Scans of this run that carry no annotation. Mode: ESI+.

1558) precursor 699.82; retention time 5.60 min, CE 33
269.35 5
357.42 48
374.89 5
385.31 5
411.52 6
429.41 100
681.38 28

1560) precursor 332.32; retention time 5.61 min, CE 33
268.98 5
313.25 7
315.12 100

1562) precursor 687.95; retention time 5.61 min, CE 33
301.23 35
317.30 13
318.43 12
319.36 100
320.32 12

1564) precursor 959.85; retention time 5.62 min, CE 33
519.63 7
681.56 100
682.56 28
797.69 5

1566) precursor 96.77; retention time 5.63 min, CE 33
95.88 100
96.91 20

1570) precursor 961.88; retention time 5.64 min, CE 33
519.62 5
681.54 100
682.56 50
683.57 12
797.78 4
798.75 4

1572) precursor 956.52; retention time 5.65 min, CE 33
335.55 5
595.68 16
596.80 4
613.71 100
614.72 33
757.58 6

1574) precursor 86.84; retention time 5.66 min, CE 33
85.95 4
86.91 100

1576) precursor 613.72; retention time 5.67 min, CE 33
335.47 11
337.45 11
503.60 17
521.69 41
522.72 12
539.51 21
557.59 10
577.59 11
595.64 100
596.72 28

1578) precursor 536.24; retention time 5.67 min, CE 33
281.14 90
298.29 6
298.90 30
503.17 74
518.97 100

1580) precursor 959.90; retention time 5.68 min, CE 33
519.57 8
681.49 100
682.55 28
797.80 7

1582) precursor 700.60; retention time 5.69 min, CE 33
269.14 5
357.28 48
358.48 8
375.09 13
429.37 100
430.46 17
669.55 14
681.34 27
682.51 7
683.43 28

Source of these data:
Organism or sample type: Nicotiana tabacum
This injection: strain: White Burley; method: LC-MS positive ion mode, Thermo LTQ; material: leaf
Title: M-CMV infected Nicotiana tabacum
Accession: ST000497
